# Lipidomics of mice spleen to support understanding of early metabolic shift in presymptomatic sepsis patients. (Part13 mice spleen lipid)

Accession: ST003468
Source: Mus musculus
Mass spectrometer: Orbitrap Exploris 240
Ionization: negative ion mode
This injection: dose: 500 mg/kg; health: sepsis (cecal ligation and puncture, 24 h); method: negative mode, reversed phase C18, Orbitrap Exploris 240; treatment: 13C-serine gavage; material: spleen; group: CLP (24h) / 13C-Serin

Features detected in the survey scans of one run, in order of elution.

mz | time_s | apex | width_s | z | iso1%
1079.188 | 609 | 2.7e5 | 9 | 1 | 90
966.565 | 609 | 1.6e5 | 13 | 1 | 55
1127.167 | 609 | 1.2e5 | 9 | 1 | 106
898.578 | 610 | 5.0e5 | 13 | 1 | 56
960.548 | 610 | 2.8e5 | 11 | 1 | 55
805.104 | 610 | 1.9e5 | 9 | 1 | 50
1001.172 | 610 | 1.6e5 | 9 | 1 | 89
784.510 | 610 | 1.6e5 | 13 | 1 | 46
882.554 | 610 | 9.8e4 | 9 | 1 | 48
820.562 | 610 | 2.1e5 | 11 | 1 | 54
1028.535 | 610 | 1.9e5 | 11 | 1 | 58
1039.117 | 610 | 1.1e5 | 9 | - | -
219.845 | 613 | 7.9e5 | 73 | - | -
856.606 | 613 | 4.2e5 | 18 | 1 | 58
953.122 | 615 | 1.2e5 | 12 | 1 | 90
1140.154 | 616 | 1.4e5 | 11 | 1 | 93
1187.135 | 617 | 9.8e4 | 10 | 1 | 91
1198.030 | 618 | 1.8e5 | 9 | 1 | 79
303.939 | 618 | 1.5e5 | 33 | - | -
1196.031 | 618 | 1.0e5 | 10 | 1 | 101
221.889 | 619 | 1.3e5 | 38 | - | -
297.869 | 619 | 1.1e5 | 35 | - | -
918.052 | 621 | 1.6e5 | 5 | 1 | 69
916.053 | 621 | 1.1e5 | 5 | 1 | 69
926.081 | 621 | 4.5e5 | 7 | 1 | 73
736.528 | 621 | 3.8e5 | 10 | 1 | 49
936.110 | 621 | 2.8e5 | 8 | 1 | 79
920.184 | 621 | 1.5e5 | 8 | - | -
774.544 | 621 | 1.3e5 | 16 | 1 | 54
917.186 | 623 | 5.0e5 | 8 | 1 | 74
986.047 | 623 | 3.3e5 | 7 | 1 | 68
1006.124 | 623 | 2.2e5 | 9 | 1 | 89
508.876 | 623 | 1.1e5 | 42 | - | -
903.152 | 623 | 3.6e5 | 8 | 1 | 88
996.084 | 623 | 2.8e5 | 7 | 1 | 63
921.185 | 623 | 1.0e5 | 8 | - | -
922.079 | 624 | 2.4e5 | 7 | 1 | 84
1128.114 | 624 | 1.4e5 | 3 | - | -
970.200 | 624 | 1.4e5 | 7 | 1 | 64
294.885 | 624 | 1.1e5 | 40 | - | -
1149.123 | 624 | 1.0e5 | 3 | - | -
977.157 | 625 | 2.8e5 | 7 | 1 | 85
924.077 | 625 | 2.7e5 | 8 | 1 | 71
1023.202 | 625 | 1.8e5 | 8 | 1 | 49
894.156 | 625 | 1.7e5 | 6 | - | -
1150.123 | 625 | 1.3e5 | 20 | - | -
943.184 | 625 | 1.2e5 | 5 | 1 | 90
1010.124 | 625 | 1.1e5 | 6 | 1 | 57
969.184 | 625 | 1.0e5 | 8 | - | -
762.566 | 625 | 2.2e5 | 9 | - | -
932.105 | 625 | 2.0e5 | 5 | - | -
1138.146 | 625 | 1.8e5 | 6 | 1 | 107
934.105 | 625 | 1.2e5 | 9 | 1 | 82
817.157 | 626 | 7.7e5 | 8 | 1 | 78
1085.127 | 626 | 3.9e5 | 11 | 1 | 103
967.192 | 626 | 3.0e5 | 10 | - | -
461.116 | 626 | 2.7e5 | 8 | - | -
981.466 | 626 | 1.3e5 | 12 | - | -
730.105 | 626 | 1.1e5 | 5 | - | -
1012.199 | 626 | 1.1e5 | 5 | - | -
312.172 | 626 | 1.0e5 | 8 | - | -
907.207 | 627 | 6.3e5 | 8 | 1 | 90
1027.143 | 627 | 1.8e5 | 3 | - | -
1070.145 | 627 | 1.6e5 | 10 | - | -
1151.126 | 627 | 1.4e5 | 17 | - | -
875.145 | 627 | 1.2e5 | 6 | - | -
248.900 | 627 | 1.1e5 | 42 | - | -
957.466 | 627 | 1.1e5 | 12 | - | -
1011.200 | 627 | 9.7e4 | 6 | - | -
1111.106 | 627 | 5.0e5 | 18 | 1 | 29
727.107 | 627 | 2.7e5 | 8 | 1 | 72
1193.157 | 627 | 1.9e5 | 8 | - | -
1025.143 | 627 | 1.8e5 | 4 | - | -
1154.133 | 627 | 1.6e5 | 4 | - | -
1100.459 | 627 | 1.5e5 | 11 | - | -
895.155 | 627 | 1.4e5 | 8 | - | -
913.478 | 627 | 1.3e5 | 10 | 1 | 65
890.197 | 627 | 1.3e5 | 7 | 1 | 65
1108.173 | 627 | 1.1e5 | 14 | - | -
889.194 | 627 | 1.1e5 | 8 | - | -
1082.171 | 627 | 9.9e4 | 13 | - | -
1050.250 | 628 | 2.2e5 | 10 | - | -
1184.125 | 628 | 1.6e5 | 18 | 1 | 59
887.487 | 628 | 1.4e5 | 7 | - | -
1123.179 | 628 | 1.3e5 | 13 | - | -
852.514 | 628 | 1.2e5 | 12 | - | -
227.496 | 628 | 1.1e5 | 7 | - | -
462.117 | 628 | 1.0e5 | 8 | - | -
1120.136 | 629 | 7.4e5 | 15 | 1 | 44
1175.152 | 629 | 3.2e5 | 12 | 1 | 93
748.135 | 629 | 2.8e5 | 6 | - | -
1145.200 | 629 | 2.8e5 | 12 | 1 | 112
1069.218 | 629 | 2.8e5 | 14 | - | -
898.502 | 629 | 2.4e5 | 10 | - | -
789.144 | 629 | 2.1e5 | 9 | - | -
1069.144 | 629 | 2.0e5 | 10 | - | -
970.500 | 629 | 1.7e5 | 10 | 1 | 89
1137.144 | 629 | 1.5e5 | 14 | - | -
1162.429 | 629 | 1.2e5 | 14 | - | -
507.121 | 629 | 1.2e5 | 7 | - | -
1160.149 | 629 | 1.2e5 | 13 | - | -
1255.183 | 629 | 1.0e5 | 6 | - | -
225.032 | 629 | 1.0e5 | 7 | - | -
902.513 | 629 | 6.3e5 | 12 | - | -
203.087 | 629 | 5.5e5 | 11 | - | -
1164.123 | 629 | 5.0e5 | 14 | 1 | 111
864.506 | 629 | 3.4e5 | 12 | 1 | 51
965.195 | 629 | 3.3e5 | 8 | - | -
1113.147 | 629 | 2.5e5 | 14 | - | -
1145.083 | 629 | 2.5e5 | 18 | - | -
1071.144 | 629 | 2.2e5 | 11 | 1 | 74
1067.219 | 629 | 2.2e5 | 10 | 1 | 69
1115.220 | 629 | 1.4e5 | 7 | - | -
1059.231 | 629 | 1.4e5 | 9 | 1 | 93
239.068 | 629 | 1.3e5 | 7 | - | -
1022.444 | 629 | 1.3e5 | 10 | - | -
904.519 | 629 | 1.3e5 | 12 | - | -
1164.201 | 629 | 1.2e5 | 16 | - | -
1115.061 | 629 | 1.2e5 | 12 | - | -
1109.180 | 629 | 1.1e5 | 16 | 1 | 95
297.047 | 630 | 8.5e5 | 9 | 1 | 26
1166.122 | 630 | 6.9e5 | 14 | 1 | 66
824.497 | 630 | 4.0e5 | 12 | 1 | 46
1169.117 | 630 | 2.4e5 | 14 | - | -
1140.229 | 630 | 2.3e5 | 15 | - | -
1153.128 | 630 | 2.0e5 | 12 | - | -
1094.441 | 630 | 2.0e5 | 13 | 1 | 72
912.467 | 630 | 1.9e5 | 8 | - | -
1079.173 | 630 | 1.6e5 | 12 | 1 | 94
1155.132 | 630 | 1.4e5 | 12 | - | -
829.534 | 630 | 1.3e5 | 10 | 1 | 85
789.612 | 630 | 1.2e5 | 11 | - | -
365.884 | 630 | 1.2e5 | 61 | - | -
1106.189 | 630 | 1.1e5 | 6 | - | -
241.056 | 631 | 5.9e5 | 10 | - | -
225.025 | 631 | 4.5e5 | 9 | - | -
1026.449 | 631 | 2.9e5 | 12 | 1 | 47
1147.198 | 631 | 2.9e5 | 13 | 1 | 71
886.481 | 631 | 2.8e5 | 10 | - | -
880.519 | 631 | 2.7e5 | 10 | 1 | 57
201.071 | 631 | 1.9e5 | 10 | - | -
980.458 | 631 | 1.6e5 | 12 | - | -
948.507 | 631 | 1.2e5 | 10 | - | -
1163.432 | 631 | 1.1e5 | 6 | - | -
837.535 | 631 | 1.1e5 | 8 | - | -
1038.228 | 631 | 1.0e5 | 7 | - | -
791.144 | 631 | 1.0e5 | 9 | - | -
964.483 | 631 | 7.4e5 | 12 | 1 | 50
1101.213 | 631 | 5.2e5 | 14 | - | -
903.517 | 631 | 3.1e5 | 12 | - | -
1032.470 | 631 | 3.1e5 | 13 | 1 | 57
851.512 | 631 | 2.6e5 | 10 | - | -
203.074 | 631 | 2.3e5 | 8 | - | -
1177.152 | 631 | 2.2e5 | 12 | 1 | 85
850.500 | 631 | 2.1e5 | 14 | - | -
954.457 | 631 | 1.6e5 | 12 | 1 | 87
911.462 | 631 | 1.4e5 | 12 | - | -
1071.215 | 631 | 1.4e5 | 11 | - | -
918.487 | 631 | 1.4e5 | 12 | 1 | 62
1142.225 | 631 | 1.3e5 | 11 | - | -
1061.230 | 631 | 1.3e5 | 11 | 1 | 89
1086.251 | 631 | 1.2e5 | 13 | 1 | 87
1049.455 | 631 | 1.1e5 | 10 | - | -
803.196 | 631 | 1.1e5 | 12 | - | -
1208.166 | 631 | 1.1e5 | 14 | - | -
1038.424 | 631 | 1.0e5 | 8 | - | -
224.027 | 632 | 6.5e5 | 9 | - | -
1137.245 | 632 | 3.8e5 | 9 | 1 | 68
1112.150 | 632 | 2.5e5 | 4 | - | -
826.497 | 632 | 2.0e5 | 9 | - | -
770.551 | 632 | 1.7e5 | 11 | - | -
928.514 | 632 | 1.6e5 | 13 | - | -
1158.148 | 632 | 1.5e5 | 15 | - | -
1165.201 | 632 | 1.2e5 | 8 | - | -
953.124 | 632 | 1.2e5 | 8 | - | -
767.589 | 632 | 1.2e5 | 9 | - | -
1133.122 | 632 | 1.1e5 | 16 | - | -
1174.151 | 633 | 3.3e5 | 11 | - | -
1129.173 | 633 | 2.6e5 | 11 | 1 | 58
299.044 | 633 | 1.7e5 | 7 | - | -
892.483 | 633 | 1.3e5 | 10 | - | -
593.122 | 633 | 1.3e5 | 9 | - | -
729.178 | 633 | 1.3e5 | 12 | - | -
227.492 | 633 | 1.0e5 | 12 | - | -
1103.118 | 633 | 2.2e5 | 9 | - | -
1070.218 | 633 | 1.8e5 | 12 | - | -
1152.126 | 633 | 1.8e5 | 14 | - | -
1102.211 | 633 | 1.6e5 | 14 | - | -
1154.130 | 633 | 1.4e5 | 4 | - | -
970.438 | 633 | 1.2e5 | 12 | - | -
1207.169 | 633 | 1.1e5 | 9 | - | -
887.477 | 633 | 9.9e4 | 7 | - | -
1141.226 | 634 | 2.3e5 | 13 | - | -
596.101 | 634 | 2.1e5 | 9 | - | -
1027.145 | 634 | 1.9e5 | 5 | 1 | 64
1026.146 | 634 | 1.6e5 | 8 | - | -
1183.127 | 634 | 1.1e5 | 16 | - | -
1146.084 | 634 | 1.8e5 | 21 | - | -
597.100 | 634 | 1.5e5 | 5 | - | -
1170.115 | 634 | 1.3e5 | 12 | - | -
1149.196 | 634 | 1.2e5 | 4 | - | -
641.107 | 634 | 1.2e5 | 7 | - | -
810.525 | 634 | 1.1e5 | 16 | 1 | 60
1029.170 | 634 | 1.1e5 | 5 | - | -
750.543 | 634 | 9.7e4 | 13 | - | -
1142.083 | 635 | 4.8e5 | 18 | 1 | 70
595.101 | 635 | 3.2e5 | 8 | - | -
502.859 | 635 | 1.2e5 | 155 | - | -
1185.126 | 635 | 1.2e5 | 3 | - | -
1129.109 | 636 | 2.7e5 | 20 | 1 | 92
1140.083 | 636 | 2.5e5 | 21 | 1 | 87
1102.116 | 636 | 2.4e5 | 15 | - | -
922.512 | 636 | 1.0e5 | 9 | - | -
860.541 | 637 | 1.9e5 | 9 | 1 | 45
1138.146 | 637 | 1.1e5 | 8 | - | -
1112.102 | 637 | 1.3e5 | 7 | - | -
840.612 | 639 | 2.4e5 | 11 | 1 | 58
1128.115 | 639 | 1.7e5 | 6 | - | -
1127.110 | 639 | 1.3e5 | 7 | - | -
584.526 | 640 | 1.7e5 | 11 | 1 | 45
893.155 | 641 | 3.1e5 | 11 | 1 | 86
968.193 | 641 | 1.6e5 | 13 | - | -
965.195 | 642 | 3.1e5 | 12 | - | -
966.195 | 642 | 3.1e5 | 12 | - | -
875.145 | 642 | 1.3e5 | 12 | 1 | 75
1136.065 | 643 | 1.1e5 | 10 | 1 | 86
1138.064 | 644 | 1.4e5 | 10 | 1 | 88
988.046 | 652 | 1.4e5 | 10 | 1 | 79
832.566 | 652 | 1.0e5 | 13 | 1 | 55
986.048 | 652 | 1.2e5 | 9 | 1 | 83
978.153 | 653 | 1.1e5 | 9 | - | -
866.627 | 654 | 9.8e4 | 16 | 1 | 63
818.591 | 654 | 1.4e5 | 21 | - | -
810.527 | 655 | 2.9e5 | 11 | 1 | 46
977.152 | 655 | 1.4e5 | 9 | - | -
996.077 | 655 | 1.1e5 | 9 | - | -
979.152 | 655 | 1.1e5 | 8 | 1 | 67
743.139 | 656 | 2.2e5 | 11 | 1 | 67
872.498 | 656 | 1.9e5 | 12 | 1 | 45
940.484 | 656 | 1.1e5 | 10 | - | -
207.976 | 658 | 1.2e5 | 48 | - | -
769.558 | 658 | 1.0e5 | 15 | - | -
856.606 | 658 | 4.4e5 | 13 | 1 | 55
299.002 | 660 | 2.7e5 | 156 | - | -
257.819 | 660 | 2.5e5 | 150 | - | -
308.908 | 660 | 1.3e5 | 154 | - | -
221.025 | 660 | 4.6e5 | 145 | - | -
1072.168 | 660 | 2.5e5 | 9 | 1 | 90
1071.167 | 660 | 2.3e5 | 9 | - | -
494.106 | 660 | 2.1e5 | 32 | - | -
880.501 | 660 | 1.9e5 | 11 | 1 | 53
953.121 | 660 | 1.6e5 | 12 | 1 | 96
1141.154 | 660 | 1.4e5 | 23 | 1 | 78
1139.154 | 660 | 1.4e5 | 21 | - | -
948.488 | 660 | 1.2e5 | 11 | 1 | 68
221.842 | 661 | 5.3e5 | 151 | - | -
256.955 | 661 | 4.9e5 | 154 | - | -
818.531 | 661 | 3.1e5 | 11 | 1 | 54
219.845 | 662 | 8.2e5 | 151 | - | -
502.138 | 662 | 2.6e5 | 30 | - | -
492.109 | 662 | 2.1e5 | 27 | - | -
504.135 | 662 | 1.7e5 | 29 | 1 | 30
512.166 | 662 | 1.1e5 | 30 | 1 | 34
252.997 | 662 | 1.1e5 | 33 | - | -
259.816 | 662 | 1.0e5 | 116 | - | -
842.529 | 662 | 2.0e5 | 11 | 1 | 56
904.502 | 662 | 1.4e5 | 12 | - | -
229.874 | 663 | 1.7e5 | 47 | - | -
1140.155 | 663 | 1.4e5 | 24 | - | -
271.921 | 664 | 9.7e4 | 41 | - | -
223.840 | 664 | 1.1e5 | 144 | - | -
858.581 | 667 | 1.7e5 | 15 | - | -
1025.161 | 670 | 5.2e5 | 20 | 1 | 103
920.554 | 670 | 1.0e5 | 14 | - | -
1198.030 | 672 | 1.5e5 | 11 | 1 | 71
882.622 | 676 | 1.4e5 | 15 | - | -
1071.169 | 678 | 1.1e5 | 11 | 1 | 93
776.559 | 682 | 5.9e5 | 21 | 1 | 51
1000.073 | 684 | 1.6e5 | 11 | 1 | 44
674.513 | 684 | 1.0e5 | 11 | 1 | 41
986.048 | 684 | 8.0e5 | 10 | 1 | 79
977.152 | 684 | 6.2e5 | 11 | 1 | 78
978.018 | 684 | 2.7e5 | 10 | 1 | 67
1010.127 | 684 | 1.0e5 | 11 | 1 | 84
1006.105 | 684 | 9.9e4 | 10 | 1 | 76
743.139 | 685 | 5.8e5 | 11 | 1 | 75
996.077 | 685 | 4.6e5 | 10 | 1 | 78
976.019 | 686 | 1.5e5 | 10 | 1 | 88
949.157 | 686 | 1.4e5 | 9 | 1 | 76
352.853 | 690 | 1.1e5 | 3 | - | -
816.612 | 691 | 1.0e5 | 17 | - | -
841.615 | 692 | 1.1e5 | 15 | - | -
752.559 | 692 | 3.4e5 | 12 | 1 | 56
840.612 | 694 | 2.2e5 | 15 | - | -
700.528 | 702 | 7.5e5 | 15 | 1 | 47
702.535 | 704 | 9.7e4 | 13 | - | -
792.554 | 705 | 5.6e5 | 12 | 1 | 53
768.554 | 708 | 7.8e5 | 11 | 1 | 48
778.574 | 708 | 2.4e5 | 14 | 1 | 45
1028.160 | 709 | 2.0e5 | 20 | - | -
1029.158 | 712 | 1.3e5 | 19 | - | -
818.531 | 716 | 5.1e5 | 12 | 1 | 49
882.622 | 716 | 3.2e5 | 13 | 1 | 53
880.501 | 716 | 2.9e5 | 13 | 1 | 56
255.822 | 716 | 2.2e5 | 151 | - | -
808.502 | 716 | 1.1e5 | 13 | 1 | 42
948.489 | 717 | 2.1e5 | 12 | 1 | 52
263.889 | 717 | 1.7e5 | 152 | - | -
886.518 | 717 | 1.5e5 | 11 | - | -
228.846 | 718 | 9.8e4 | 81 | - | -
221.889 | 718 | 1.5e5 | 150 | - | -
261.892 | 719 | 2.5e5 | 151 | - | -
209.834 | 720 | 1.9e5 | 150 | - | -
299.866 | 722 | 1.2e5 | 150 | - | -
803.628 | 723 | 4.9e5 | 13 | 1 | 52
829.643 | 724 | 1.6e5 | 14 | 1 | 64
726.544 | 724 | 1.6e5 | 22 | 1 | 50
968.191 | 724 | 1.1e5 | 18 | 1 | 74
776.559 | 725 | 7.1e5 | 13 | 1 | 49
1003.170 | 725 | 2.1e5 | 11 | 1 | 67
1093.059 | 725 | 1.4e5 | 11 | 1 | 83
965.194 | 726 | 2.2e5 | 17 | 1 | 94
1136.065 | 726 | 1.4e5 | 11 | 1 | 111
780.554 | 726 | 1.4e5 | 11 | 1 | 60
1011.200 | 726 | 7.3e5 | 11 | 1 | 84
1079.188 | 726 | 4.1e5 | 12 | 1 | 94
1102.088 | 726 | 2.7e5 | 11 | 1 | 63
1028.190 | 726 | 2.6e5 | 8 | 1 | 92
1100.089 | 726 | 2.2e5 | 11 | 1 | 91
1127.169 | 726 | 2.1e5 | 11 | 1 | 110
1138.063 | 726 | 2.0e5 | 12 | 1 | 72
1002.172 | 726 | 1.8e5 | 11 | - | -
893.155 | 726 | 1.7e5 | 10 | 1 | 90
702.544 | 726 | 1.4e5 | 15 | 1 | 47
1090.059 | 726 | 1.0e5 | 10 | 1 | 98
1001.171 | 727 | 1.7e5 | 11 | - | -
1092.058 | 727 | 1.6e5 | 11 | - | -
874.578 | 730 | 1.7e5 | 14 | 1 | 51
1026.162 | 731 | 4.8e5 | 14 | - | -
341.049 | 732 | 2.6e5 | 153 | - | -
204.974 | 732 | 1.3e5 | 150 | - | -
1027.161 | 733 | 4.6e5 | 13 | 1 | 56
1025.162 | 733 | 4.6e5 | 13 | - | -
1198.028 | 734 | 9.7e4 | 12 | - | -
726.544 | 751 | 3.3e5 | 12 | 1 | 49
923.646 | 751 | 2.0e5 | 12 | 1 | 52
833.610 | 752 | 6.2e5 | 27 | 1 | 31
1007.235 | 752 | 1.4e5 | 9 | 1 | 85
1067.125 | 752 | 9.8e4 | 12 | - | -
752.559 | 753 | 4.9e5 | 12 | 1 | 50
1025.161 | 753 | 2.8e5 | 12 | 1 | 92
829.643 | 753 | 1.5e5 | 12 | - | -
900.594 | 753 | 1.5e5 | 22 | 1 | 61
1069.131 | 753 | 1.3e5 | 7 | 1 | 57
985.617 | 753 | 1.2e5 | 12 | 1 | 60
1036.096 | 753 | 7.1e5 | 12 | 1 | 72
1064.188 | 753 | 2.3e5 | 9 | 1 | 90
1068.201 | 753 | 1.2e5 | 9 | 1 | 80
1139.153 | 753 | 1.2e5 | 11 | 1 | 94
1096.106 | 753 | 1.0e5 | 11 | - | -
1160.053 | 753 | 1.0e5 | 13 | 1 | 111
1034.098 | 754 | 4.5e5 | 11 | 1 | 76
1162.053 | 755 | 1.4e5 | 12 | 1 | 77
1141.142 | 755 | 1.3e5 | 12 | 1 | 96
489.829 | 756 | 1.0e5 | 55 | - | -
778.575 | 758 | 1.2e5 | 14 | 1 | 52
1053.171 | 760 | 1.0e5 | 14 | - | -
1062.065 | 761 | 1.5e5 | 9 | 1 | 71
434.872 | 763 | 1.2e5 | 196 | - | -
1090.060 | 764 | 4.4e5 | 12 | - | -
1092.058 | 765 | 6.3e5 | 12 | 1 | 82
893.155 | 765 | 2.1e5 | 13 | - | -
1101.089 | 765 | 6.3e5 | 13 | - | -
1105.084 | 765 | 2.2e5 | 13 | 1 | 68
1024.177 | 765 | 1.2e5 | 11 | - | -
1091.060 | 766 | 4.2e5 | 11 | - | -
1003.170 | 766 | 7.9e5 | 11 | 1 | 65
1028.191 | 766 | 4.6e5 | 12 | 1 | 86
862.557 | 766 | 2.4e5 | 11 | - | -
894.156 | 766 | 1.9e5 | 13 | 1 | 81
1001.171 | 767 | 6.5e5 | 10 | 1 | 95
372.901 | 767 | 1.9e5 | 159 | - | -
924.528 | 768 | 1.2e5 | 11 | 1 | 62
863.560 | 769 | 1.2e5 | 10 | 1 | 45
796.576 | 770 | 3.5e5 | 12 | - | -
218.817 | 771 | 1.0e5 | 32 | - | -
219.892 | 772 | 1.4e5 | 36 | - | -
249.978 | 773 | 8.1e5 | 3 | 1 | 7
215.868 | 773 | 6.0e5 | 143 | - | -
205.840 | 773 | 6.0e5 | 150 | - | -
207.837 | 773 | 5.8e5 | 150 | - | -
239.949 | 773 | 5.7e5 | 3 | - | -
225.897 | 773 | 4.9e5 | 3 | - | -
217.866 | 773 | 3.9e5 | 95 | - | -
352.853 | 773 | 3.8e5 | 3 | - | -
229.921 | 773 | 3.6e5 | 19 | - | -
231.932 | 773 | 2.9e5 | 3 | - | -
231.917 | 773 | 2.8e5 | 12 | - | -
241.946 | 773 | 2.0e5 | 3 | - | -
303.939 | 773 | 1.9e5 | 150 | - | -
